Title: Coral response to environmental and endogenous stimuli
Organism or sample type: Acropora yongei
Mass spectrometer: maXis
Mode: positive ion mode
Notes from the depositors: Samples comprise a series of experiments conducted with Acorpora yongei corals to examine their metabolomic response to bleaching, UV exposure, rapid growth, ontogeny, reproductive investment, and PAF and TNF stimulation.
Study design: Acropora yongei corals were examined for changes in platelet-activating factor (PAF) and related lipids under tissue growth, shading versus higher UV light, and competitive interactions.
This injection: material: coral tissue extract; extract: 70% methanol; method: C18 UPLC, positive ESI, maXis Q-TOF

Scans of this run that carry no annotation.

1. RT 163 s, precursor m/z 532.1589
strong (>30%): 112.050
medium (5-30%): 234.039 498.240 388.096 155.126 472.190 142.048 455.228 152.059 205.078 209.096 442.913 484.087 392.894 147.107 430.908 381.056 431.950

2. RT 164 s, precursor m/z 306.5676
strong (>30%): 129.101 247.971 265.984 197.053 245.891 119.045 153.056 209.937 240.998 136.059 152.052 112.052 255.881 115.087 262.979 123.012 225.092 270.008

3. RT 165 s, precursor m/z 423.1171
strong (>30%): 112.049 136.062
medium (5-30%): 216.087 127.052 313.197 167.077 107.047 248.156 117.073 137.066 219.151 319.117 357.214 138.124 113.050 181.067 183.148 315.161

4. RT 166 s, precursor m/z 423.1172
strong (>30%): 112.048 136.065
medium (5-30%): 282.179 408.216 120.081 356.842 356.135 314.197 376.744 248.969 361.084 358.215 128.042 356.868 325.397 328.402 366.870 144.122

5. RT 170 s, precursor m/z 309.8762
strong (>30%): 129.101 226.158 230.155
medium (5-30%): 223.099 281.886 103.059 136.931 281.839 127.035 209.923 210.148 288.926 201.009 223.962 301.679 307.894 298.139 101.073

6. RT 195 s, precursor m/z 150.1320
strong (>30%): 135.103 134.095
medium (5-30%): 120.080 136.107 96.085 121.090 137.113 119.071 107.074 122.095 103.055
weak (<5%): 137.848 126.972 136.971

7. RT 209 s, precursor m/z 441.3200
strong (>30%): 185.163 213.160 116.070
medium (5-30%): 229.153 214.167 117.073 227.175 230.159 186.169 129.106 222.948 199.980 280.125 393.870 228.064 157.170 235.094 293.099

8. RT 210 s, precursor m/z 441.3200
strong (>30%): 185.166 213.161
medium (5-30%): 184.082 198.110 97.061 405.167 173.078 335.877 182.054 185.101 193.109 152.063 311.174 116.069 120.076 169.092 135.112 207.057

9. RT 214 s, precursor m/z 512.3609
strong (>30%): 171.112 284.195 143.117 116.070
medium (5-30%): 229.152 239.174 285.192 172.119 227.171 240.991 199.177 207.058 283.049 174.000 235.087 327.072 129.105 123.083

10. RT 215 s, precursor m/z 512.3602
strong (>30%): 171.112 284.197 143.117
medium (5-30%): 199.181 229.154 116.070 239.178 172.115 223.141 227.169 285.200 213.158 200.184 144.121 293.347 357.847 354.250 367.877

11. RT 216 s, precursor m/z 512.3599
strong (>30%): 171.115 284.201 116.072
medium (5-30%): 337.894 143.119 230.158 353.306 365.032 243.054 475.227 201.119 323.870 239.163 399.383 229.158 420.169 425.773 424.456

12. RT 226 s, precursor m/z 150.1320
strong (>30%): 135.104 134.095
medium (5-30%): 136.105 120.079 108.077 96.079 122.100 134.937 133.976 107.073
weak (<5%): 121.087 107.108 104.049 91.049 120.102 101.985

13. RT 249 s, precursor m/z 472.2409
strong (>30%): 287.224
medium (5-30%): 121.100 351.912 339.006 295.054 171.026 263.081 269.135 293.177 310.049 338.073 311.919 413.145 195.102 352.214 207.127 391.204 207.068

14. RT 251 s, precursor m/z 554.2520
strong (>30%): 277.178 351.217
medium (5-30%): 249.184 137.061 278.181 193.124 352.214 213.175 161.092 179.101 111.044 175.113 314.907 295.204
weak (<5%): 203.181 169.087 174.029 160.040

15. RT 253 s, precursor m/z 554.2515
strong (>30%): 277.180 351.216
medium (5-30%): 278.183 137.059 369.227 249.184 364.203 352.219 241.111 396.849 321.082 242.164 273.077 203.182 296.190 165.089 454.914 125.056

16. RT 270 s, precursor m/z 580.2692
strong (>30%): 303.194 304.196 377.232 191.114 179.104
medium (5-30%): 397.218 285.189 408.973 493.233 267.180 107.088 202.130 339.395 207.135 411.193 359.988 378.236 276.952

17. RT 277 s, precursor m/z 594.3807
strong (>30%): 576.346 577.351 558.342 104.109
medium (5-30%): 576.404 559.351 293.187 239.092 446.060 381.145 255.095 294.181 386.219 459.932 494.472 537.384 163.109 254.060

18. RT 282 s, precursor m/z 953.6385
strong (>30%): 488.297
medium (5-30%): 489.292 490.309 466.312 435.224 430.315 887.226 353.216 107.965 467.312 589.283 502.238 588.274 829.349 508.170 489.674 498.272 414.311

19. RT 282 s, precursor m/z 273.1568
strong (>30%): 244.133 149.132 253.134
medium (5-30%): 235.127 159.118 194.108 231.143 254.143 113.062 205.010 107.083 152.947 177.163 186.933 226.124 245.951 232.896 134.064

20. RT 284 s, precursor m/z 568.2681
strong (>30%): 277.180 351.218 184.073 278.181
medium (5-30%): 249.182 364.211 352.217 383.236 138.063 137.057 431.179 565.249 518.222 137.134 413.368 377.908 158.964 173.021

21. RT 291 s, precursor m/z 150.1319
strong (>30%): 135.103 134.095
medium (5-30%): 120.081 136.105
weak (<5%): 94.069

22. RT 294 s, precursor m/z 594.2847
strong (>30%): 377.231 303.194 304.198
medium (5-30%): 409.260 257.191 239.183 592.348 378.237 285.184 275.197 174.138 137.059 420.839 311.165 422.862 104.104 183.122 119.054

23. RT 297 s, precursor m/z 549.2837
strong (>30%): 184.077 223.135 376.119 392.993 303.201 383.125 111.081 534.284 378.241 107.963 195.169 205.077 164.078 249.154 259.077 298.022 317.001 321.181

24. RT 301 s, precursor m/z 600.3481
strong (>30%): 184.074
medium (5-30%): 257.211 104.105 183.171 275.216 186.083 207.084 155.077 185.077 375.139 137.092 163.060 135.077 294.084 369.200 427.384 242.152 378.961

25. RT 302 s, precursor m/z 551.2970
strong (>30%): 549.265
medium (5-30%): 216.066 439.152 249.117 391.149 122.067 349.161 296.996 262.997 277.112 381.010 483.330 182.043 235.127 391.736 194.999 321.136 377.235

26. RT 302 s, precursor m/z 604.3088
strong (>30%): 184.071 233.151 155.107 401.266 419.277
medium (5-30%): 137.098 343.153 407.208 478.221 104.106 213.130 183.006 350.216 128.135 239.118 149.130 171.112 258.226

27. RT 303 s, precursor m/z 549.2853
strong (>30%): 547.241 184.075 359.138 363.875 356.106 464.275 358.123 374.173 239.096 376.100 420.210 478.852 311.056 265.142 259.075 362.864 285.083 137.106

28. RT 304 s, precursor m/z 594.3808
strong (>30%): 305.210 104.107 379.247 132.102 277.214
medium (5-30%): 576.351 306.205 592.345 240.100 187.001 371.222 550.376 278.222 379.302 302.890 577.346 152.078 327.095

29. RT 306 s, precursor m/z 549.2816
strong (>30%): 547.250 359.126
medium (5-30%): 369.973 385.195 503.243 292.163 507.242 184.073 282.120 195.105 349.189 342.067 222.081 293.130 372.220 455.259 242.044 317.222

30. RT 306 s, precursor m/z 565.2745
strong (>30%): 439.161 440.165 163.071
medium (5-30%): 388.917 437.270 333.904 342.954 266.079 216.178 129.051 140.077 458.479 395.234 167.021 177.089 247.051 285.066 562.315

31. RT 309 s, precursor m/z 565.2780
strong (>30%): 439.158 441.174
medium (5-30%): 442.179 277.108 204.037 300.901 549.266 463.988 440.159 333.147 323.133 349.162 248.081 259.081 522.293 304.127 119.080 203.077

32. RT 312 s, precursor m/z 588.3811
strong (>30%): 184.072
medium (5-30%): 185.074 104.105 213.092 549.083 405.808 331.261 533.824 288.024 197.075 403.278 419.272 503.278 178.128 549.223 338.227 519.053 155.119

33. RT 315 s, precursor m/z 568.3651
strong (>30%): 442.243 443.247
medium (5-30%): 104.105 132.101 178.106 441.168 181.089
weak (<5%): 389.145 520.814 429.353 452.092 286.149 335.203 395.412 442.969

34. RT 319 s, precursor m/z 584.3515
strong (>30%): 184.073
medium (5-30%): 185.074 524.252 302.058 395.205 333.176 125.093 345.235 428.062 287.159 258.104 374.079 175.115 297.133 406.425 426.252 105.106 365.142

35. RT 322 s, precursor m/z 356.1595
strong (>30%): 156.034 275.122 191.036 131.002 158.995 311.061 293.053 228.058 147.033
medium (5-30%): 219.016 183.042 233.034 192.039 276.118 107.084 133.100 294.055 261.023

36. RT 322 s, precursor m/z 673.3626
strong (>30%): 239.179 215.178 257.190 163.063 331.221 105.069 183.113 109.100
medium (5-30%): 275.205 230.195 163.144 229.192 93.083 164.152 216.179 171.114 229.155 211.152

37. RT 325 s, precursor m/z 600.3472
strong (>30%): 184.073
medium (5-30%): 104.104 185.074 542.274 474.221 411.126 379.834 427.331 348.992 405.055 319.157 343.220 161.087
weak (<5%): 356.655 123.074 171.118 476.252 175.142

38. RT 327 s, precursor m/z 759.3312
strong (>30%): 321.051 455.107 309.044 339.057 713.295 711.295
medium (5-30%): 275.045 552.274 437.090 456.110 291.032 757.297 388.195 267.096 334.060 377.243 297.140 714.300

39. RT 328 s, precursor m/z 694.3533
strong (>30%): 351.247 548.682 163.053 642.252 623.150 261.209 361.202 541.328 259.203 608.330 644.458 377.251 566.346 253.147 293.174 365.218 641.339 659.428

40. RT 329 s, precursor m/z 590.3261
strong (>30%): 405.299 184.073 406.306 468.256
medium (5-30%): 387.291 175.149 331.262 132.101 134.105 332.264 185.078 125.001 173.019 289.220 176.090 418.293 407.307 293.218

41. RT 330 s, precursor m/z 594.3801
strong (>30%): 132.101 306.154 468.257
medium (5-30%): 346.189 234.132 469.262 293.146 176.092 347.186 104.108 386.217 387.223 307.156 133.105 293.218 184.069 342.129 388.227

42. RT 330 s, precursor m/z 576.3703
strong (>30%): 104.106 560.355 132.101
medium (5-30%): 184.073 408.330 124.997 259.164 226.957 352.125 197.078 326.692 179.105 133.107 331.153 95.087 107.969 331.215 375.811

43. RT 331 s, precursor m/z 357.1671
strong (>30%): 276.129 228.058 195.101 293.056 355.183 156.036 219.048
medium (5-30%): 311.061 105.068 191.019 237.066 315.163 158.994 130.999 147.035 333.174 128.990 118.026

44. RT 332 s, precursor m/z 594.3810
strong (>30%): 468.257 132.101 469.262 428.229
medium (5-30%): 104.105 306.154 386.212 346.184 176.090 387.223 429.233 576.346 307.152 347.188 470.265 416.217 561.354 406.299

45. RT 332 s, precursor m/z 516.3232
strong (>30%): 184.072
medium (5-30%): 242.192 169.104 137.101 197.103 399.120 461.260 166.057 213.136 151.112 164.155 147.112 146.986 177.152 419.215 185.077 107.084 119.086

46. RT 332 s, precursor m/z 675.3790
strong (>30%): 259.203 241.194 161.132 351.253 109.101 163.060 148.120
medium (5-30%): 171.112 175.147 147.118 139.111 260.208 135.118 115.085 173.135 105.065 145.048 189.125

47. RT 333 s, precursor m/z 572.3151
strong (>30%): 387.284 388.292
medium (5-30%): 129.052 400.285 119.081 133.097 295.234 105.070 117.073 131.086 149.131 171.114 222.122 173.023 159.122 177.165 297.246 157.100

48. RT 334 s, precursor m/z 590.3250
strong (>30%): 184.073 387.286 388.292 503.281 104.104
medium (5-30%): 405.296 588.370 313.253 331.263 306.153 129.053 296.245 141.070 201.163 133.097 123.081 157.100 387.223

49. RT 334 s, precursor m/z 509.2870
strong (>30%): 507.279 378.082 263.155 362.030 283.103 381.017 201.992 156.037 305.058 177.030 405.795 164.012 206.046 293.102 311.055 408.225 280.194 288.892

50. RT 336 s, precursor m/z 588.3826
strong (>30%): 184.073 405.298
medium (5-30%): 331.264 387.291 314.253 129.053 185.072 260.052 326.090 162.144 157.092 247.210 98.951 372.967 143.086 431.134 295.245 332.257

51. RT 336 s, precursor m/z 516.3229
strong (>30%): 184.072
medium (5-30%): 104.107 377.442 282.915 273.149 403.173 295.884 307.115 310.918 363.060 321.138 353.945 360.973 217.155 399.019 499.310 295.101 463.257

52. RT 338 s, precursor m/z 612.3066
strong (>30%): 207.998
medium (5-30%): 507.242 426.266 425.266 610.300 307.178 195.004 524.219 273.185 427.270 450.978 175.110 594.261 110.020 339.079 191.144 523.269 508.243

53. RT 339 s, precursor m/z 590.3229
strong (>30%): 184.073 387.289 403.286 404.286
medium (5-30%): 185.075 191.143 173.019 155.007 119.082 369.283 405.300 131.084 329.243 263.207 571.359 492.866 295.237 375.173

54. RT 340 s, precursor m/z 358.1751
strong (>30%): 156.036 277.138 228.056 147.028 293.055
medium (5-30%): 317.173 219.050 261.025 97.026 278.140 243.106 237.061 294.055 311.064 131.002 219.018 227.052 279.043

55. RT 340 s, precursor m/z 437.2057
strong (>30%): 435.315 303.118 244.912 333.245 189.007 147.030 299.077 163.070 265.044 196.065 203.028 196.112 328.398 399.187 195.099 322.388 363.239 138.082

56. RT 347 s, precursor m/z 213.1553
strong (>30%): 125.059 135.115 105.068 111.044 130.076 135.080
medium (5-30%): 111.079 107.084 121.062 108.088 91.051 127.073 95.086 138.103 145.097 138.060 127.058 93.066

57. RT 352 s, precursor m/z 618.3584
strong (>30%): 433.330 317.249 434.343
medium (5-30%): 397.325 359.292 191.070 535.282 173.021 536.275 218.154 318.251 99.040 161.135 471.226 415.323 447.264 489.286 600.335

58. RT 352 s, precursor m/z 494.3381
strong (>30%): 184.072 104.106 125.000
medium (5-30%): 258.111 119.086 379.880 185.126 127.024 157.093 293.143 221.124 339.169 367.153 219.134 450.232 158.994 378.218 127.049

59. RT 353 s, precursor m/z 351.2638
strong (>30%): 105.069 161.133 145.103 259.205 175.146 157.105 171.116 173.135 131.084 147.113 133.100 109.099
medium (5-30%): 91.051 95.084 119.087 121.098 135.116 149.131

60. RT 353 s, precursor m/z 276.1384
strong (>30%): 131.000 149.012 177.004 158.037 98.974 158.993 119.085 156.034 203.029 117.069
medium (5-30%): 131.086 188.969 191.024 217.056 235.054 114.968 96.017 105.067

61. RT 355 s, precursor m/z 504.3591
strong (>30%): 104.107 184.071
medium (5-30%): 248.065 314.893 383.157 387.046 445.260 153.048 124.997 166.068 336.224 287.160 329.066 418.294 285.109 470.289 184.119 447.268

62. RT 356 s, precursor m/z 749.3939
strong (>30%): 403.252 383.176 633.310 435.216 423.300 133.070 261.119 460.863 191.103 569.552 488.300 587.219 212.138 337.108 635.265 204.071 587.328 500.286

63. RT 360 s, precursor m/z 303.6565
strong (>30%): 184.074 240.099 124.999 162.949
medium (5-30%): 117.067 228.976 104.106 166.063 180.957 246.043 191.039 112.989 181.027 192.961 182.025 163.015 91.051 241.099

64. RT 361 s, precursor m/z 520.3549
strong (>30%): 184.074
medium (5-30%): 156.040 327.178 309.175 254.070 277.076 229.139 275.145 193.084 335.186 455.876 295.103 181.089 329.866 261.136 307.190 203.177 300.916

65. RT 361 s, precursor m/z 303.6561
strong (>30%): 184.074 240.100 181.024 104.106 212.236 162.948 231.072 245.083
medium (5-30%): 125.000 210.966 166.061 139.024 170.046 222.022 108.991 228.997 149.033 244.045

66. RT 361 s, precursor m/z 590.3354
strong (>30%): 146.981 405.299 531.249 385.273 407.253
medium (5-30%): 532.253 386.277 406.297 349.276 184.073 408.258 485.267 331.261 387.286 503.272 104.105 176.991 173.028

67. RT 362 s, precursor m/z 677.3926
strong (>30%): 591.324 104.106 423.689 308.174 426.175 280.121 316.977 349.204 560.074 583.328 331.123 357.196 360.881 419.232 463.294 482.762 147.078 257.083

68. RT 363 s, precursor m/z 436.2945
strong (>30%): 264.268 282.278
medium (5-30%): 362.243 265.270 283.282 363.249 418.269 110.096 100.074 236.238
weak (<5%): 284.274

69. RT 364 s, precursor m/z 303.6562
strong (>30%): 184.072 192.957 104.107
medium (5-30%): 112.992 212.237 162.945 240.100 180.955 105.069 254.989 107.084 125.000 224.102 131.082 136.929 198.967 185.093 116.984

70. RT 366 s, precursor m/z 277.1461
strong (>30%): 156.034 147.032 131.001 126.024
medium (5-30%): 149.010 112.989 203.026 233.029 110.016 193.065 99.987 200.026 113.999 105.069 127.040 234.963 157.048 251.046

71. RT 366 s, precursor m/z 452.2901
strong (>30%): 311.259 280.263 91.052
medium (5-30%): 312.264 306.841 237.219 381.332 205.906 219.117 294.160 165.136 135.003 421.088 182.105 171.115 325.154 335.233 123.039

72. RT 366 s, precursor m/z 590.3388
strong (>30%): 531.249 405.292 533.254 331.262 485.274 104.106
medium (5-30%): 146.980 406.308 173.133 388.292 409.270 184.073 534.256 158.997 407.263 387.288 503.281 455.140

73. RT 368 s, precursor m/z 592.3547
strong (>30%): 146.981 533.265 387.289 409.271
medium (5-30%): 534.267 388.293 207.995 405.304 410.276 531.253 532.243 503.278 171.112 406.311 147.983 293.054 535.266 104.104

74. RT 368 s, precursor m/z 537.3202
strong (>30%): 344.267 425.149 153.157 283.117 175.113 175.153 192.117 245.078 416.295 229.917 393.135 191.183 252.942 185.131 135.119 520.425 124.998 295.116
